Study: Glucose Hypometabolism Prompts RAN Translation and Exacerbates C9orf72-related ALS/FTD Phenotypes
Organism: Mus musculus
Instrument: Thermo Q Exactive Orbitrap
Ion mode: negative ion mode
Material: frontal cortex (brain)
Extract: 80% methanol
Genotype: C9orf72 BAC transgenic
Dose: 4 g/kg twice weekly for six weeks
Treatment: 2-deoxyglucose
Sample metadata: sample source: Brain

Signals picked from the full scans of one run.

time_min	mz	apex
14.66	264.942	5.6e5
14.68	96.960	5.4e6
14.68	194.927	3.5e6
14.68	174.937	1.0e6
14.70	270.925	2.2e6
14.70	252.915	9.6e5
14.70	336.016	4.9e5
14.72	348.902	7.4e5
14.94	138.971	8.8e6
15.07	230.997	1.4e6
15.10	145.098	1.3e6
15.12	172.958	5.4e5
15.18	155.002	1.6e6
15.20	179.014	4.0e5
15.27	173.009	8.4e6
15.27	89.024	4.8e6
15.27	129.019	2.6e6
15.27	155.002	1.6e6
15.27	88.004	6.3e5
15.29	111.009	1.7e6
15.31	89.024	4.5e6
15.35	191.020	4.7e7
15.35	372.970	1.1e6
15.35	294.993	8.9e5
15.38	155.002	1.6e6
15.40	89.024	5.0e6
15.40	130.087	6.7e5
15.48	205.035	1.4e6
15.53	217.003	4.2e5
15.55	89.024	3.9e6
15.59	155.002	1.6e6
15.61	89.024	4.9e6
15.61	173.104	2.3e6
15.61	230.529	1.5e6
15.61	462.066	1.0e6
15.61	88.004	6.1e5
15.72	172.958	4.7e5
15.76	179.014	5.0e5
15.84	89.024	4.4e6
15.91	89.024	4.8e6
15.91	101.024	6.6e5
16.02	147.030	3.8e5
16.11	89.024	4.5e6
16.17	89.024	4.4e6
16.26	129.019	2.5e6
16.26	173.009	1.5e6
16.28	179.014	5.7e5
16.33	89.024	4.5e6
16.46	89.024	4.2e6
16.53	89.024	4.3e6
16.66	119.035	5.4e6
16.66	96.969	6.7e5
16.87	89.024	4.2e6
16.96	89.024	4.3e6
17.07	89.024	4.2e6
17.09	232.979	4.6e5
17.11	172.958	1.5e6
17.16	89.024	3.9e6
17.16	99.006	5.5e5
17.18	155.002	1.6e6
17.32	89.024	4.4e6
17.43	124.040	5.6e5
17.49	194.906	8.7e5
17.54	179.014	7.4e5
